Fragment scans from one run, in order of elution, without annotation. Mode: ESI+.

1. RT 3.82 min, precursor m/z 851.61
128.95:77 305.91:79 313.52:74 349.67:75 362.99:97 436.02:87 437.14:75 437.19:999 438.20:264 439.20:122 453.68:79 589.73:74 660.80:89 726.73:77

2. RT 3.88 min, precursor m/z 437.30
187.04:102 213.12:91 240.10:98 281.08:109 281.13:96 282.91:125 301.19:94 349.16:93 359.15:91 362.12:94 364.44:93 384.56:96 435.26:278 437.19:999

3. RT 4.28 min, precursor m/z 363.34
111.54:56 151.07:64 162.07:52 207.00:55 289.98:55 291.10:52 295.92:58 298.00:55 343.32:58 344.19:54 352.15:53 361.24:150 363.21:83 363.25:999

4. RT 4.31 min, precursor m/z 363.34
109.06:54 119.02:53 151.08:85 199.09:54 212.91:63 219.99:58 264.09:56 283.19:54 287.09:54 297.10:68 298.90:58 361.20:90 361.23:122 363.25:999

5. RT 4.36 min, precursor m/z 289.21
76.92:93 115.07:76 139.07:76 141.12:83 147.11:75 162.04:81 180.89:72 203.04:75 220.93:99 239.60:83 287.31:156 289.14:999 289.18:141 289.25:78

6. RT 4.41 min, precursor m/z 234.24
45.22:52 86.83:49 105.03:134 121.51:57 178.12:79 179.08:52 179.14:58 196.09:59 196.59:57 203.72:67 215.19:54 224.10:54 225.05:51 234.18:999

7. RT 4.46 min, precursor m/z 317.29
135.64:106 182.00:112 183.04:104 197.02:104 233.56:108 239.19:102 240.99:146 258.04:125 275.00:102 279.11:161 295.67:123 315.18:129 315.22:199 317.21:999

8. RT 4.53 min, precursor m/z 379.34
167.07:150 219.14:114 220.15:94 235.13:141 247.16:142 250.16:100 282.14:136 291.15:484 319.19:270 331.22:118 359.23:102 361.24:114 362.24:193 379.24:999

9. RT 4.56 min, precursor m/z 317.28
162.97:154 169.96:109 180.98:172 203.12:105 206.02:101 210.10:119 213.11:121 225.13:121 242.00:125 242.11:235 245.28:131 315.19:158 315.23:285 317.21:999

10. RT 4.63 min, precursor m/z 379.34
161.09:86 207.09:110 219.13:207 220.14:86 247.16:229 249.14:87 250.15:128 267.16:110 278.19:157 291.16:86 319.19:187 357.21:88 361.23:104 379.24:999

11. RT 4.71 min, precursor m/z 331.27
163.16:56 167.06:57 185.07:66 204.00:59 251.16:55 256.17:129 256.56:60 274.07:57 275.12:68 283.18:59 301.07:63 303.09:59 329.17:96 331.19:999

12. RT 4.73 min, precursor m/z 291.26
52.67:106 133.12:112 160.13:145 161.10:147 162.10:96 193.12:89 203.13:99 217.16:122 232.02:103 233.15:284 240.94:96 249.18:999 250.18:144 291.19:735

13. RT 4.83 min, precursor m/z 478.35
131.11:114 198.13:108 263.12:100 291.14:106 300.91:106 318.94:98 333.17:110 400.14:102 401.18:106 405.18:114 433.15:106 437.23:106 440.40:131 478.23:999

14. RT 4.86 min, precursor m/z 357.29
246.11:37 288.92:45 294.91:41 296.14:75 297.14:113 298.15:41 313.21:38 314.15:46 315.15:70 317.19:36 328.12:45 339.19:134 357.20:999 357.26:74

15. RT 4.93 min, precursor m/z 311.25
116.06:58 153.55:66 156.14:121 162.95:65 167.19:57 181.08:55 199.10:100 213.17:72 235.13:101 255.09:56 284.12:62 288.63:58 309.18:146 311.17:999

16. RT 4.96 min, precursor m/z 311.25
158.97:51 175.13:56 188.57:49 199.09:85 231.14:50 232.92:67 236.20:54 264.91:56 269.10:53 294.05:69 294.96:63 309.13:55 309.18:427 311.18:999

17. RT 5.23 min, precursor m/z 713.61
178.09:43 192.50:45 210.09:43 213.87:45 265.17:44 389.22:43 391.21:52 423.25:52 449.79:49 450.94:45 608.27:43 616.92:58 713.44:999 713.54:103

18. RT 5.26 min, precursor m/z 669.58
107.97:62 216.19:50 329.21:63 335.07:54 345.27:56 347.21:74 349.22:49 460.60:57 542.19:54 570.28:61 580.81:54 583.94:57 669.24:53 669.42:999

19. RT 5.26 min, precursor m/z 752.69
132.99:659 159.07:460 165.09:809 327.16:490 338.25:460 350.17:470 374.15:529 455.32:480 501.14:639 546.29:470 589.68:440 618.82:440 697.45:500 752.52:999

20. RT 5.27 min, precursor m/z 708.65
135.05:316 165.09:316 226.95:610 318.23:375 344.85:330 402.13:345 521.83:382 534.73:367 570.79:375 608.25:353 620.89:345 641.78:353 689.39:323 708.49:999

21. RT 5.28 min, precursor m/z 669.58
179.11:26 226.95:33 262.93:40 305.17:28 318.25:30 369.22:29 443.94:27 484.83:30 501.40:29 574.42:27 624.20:29 649.06:27 666.43:29 669.42:999

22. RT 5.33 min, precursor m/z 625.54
86.16:16 209.04:16 263.12:30 291.17:17 318.26:15 333.21:16 371.15:16 502.30:16 580.81:16 620.09:17 623.31:18 623.36:17 625.25:17 625.39:999

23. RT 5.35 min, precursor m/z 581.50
125.09:23 226.95:34 309.15:23 328.19:22 333.20:39 341.20:23 345.96:26 347.22:38 386.22:27 400.24:26 424.29:25 543.14:29 550.41:25 581.36:999

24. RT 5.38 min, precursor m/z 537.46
111.04:88 171.06:83 179.10:84 186.08:74 219.15:95 257.11:76 301.21:83 303.09:76 310.15:77 326.87:77 341.01:90 475.78:83 528.85:76 537.34:999

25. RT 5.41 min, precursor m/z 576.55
139.95:325 155.07:355 156.08:272 233.19:420 300.15:272 303.15:266 368.18:248 385.15:290 448.27:260 482.84:248 559.38:349 560.39:367 576.41:999 576.47:390

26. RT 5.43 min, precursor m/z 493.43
51.87:66 205.11:80 207.10:67 215.09:66 259.12:78 263.17:70 288.92:85 292.91:68 346.03:87 370.68:64 375.09:73 383.16:71 463.27:113 493.31:999

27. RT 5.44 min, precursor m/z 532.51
107.99:348 121.07:333 147.07:333 199.10:507 211.11:369 242.29:340 280.93:348 282.12:420 350.42:405 404.23:340 412.94:340 507.88:376 515.35:999 532.38:992

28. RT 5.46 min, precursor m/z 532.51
136.81:378 147.08:371 206.89:400 256.13:328 292.13:328 299.11:378 315.19:357 322.09:328 393.45:407 403.23:913 470.33:371 515.35:999 516.37:542 532.38:699

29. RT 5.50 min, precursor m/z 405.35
138.05:63 144.04:47 164.13:57 170.02:50 213.11:50 220.15:47 221.10:47 240.13:60 247.93:65 314.16:55 326.17:83 345.19:48 403.29:52 405.26:999

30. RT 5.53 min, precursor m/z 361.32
66.19:32 121.89:36 141.03:29 145.00:29 145.10:31 176.17:31 226.95:49 262.11:30 273.01:28 313.18:31 336.91:29 347.22:30 361.23:999 361.61:30

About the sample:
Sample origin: Cyanobacteria
Acquired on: maXis
Preparation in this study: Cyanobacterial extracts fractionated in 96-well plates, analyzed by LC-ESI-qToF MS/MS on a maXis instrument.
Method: LC-ESI-qToF MS/MS, maXis
Project: Cyanobacteria
MassIVE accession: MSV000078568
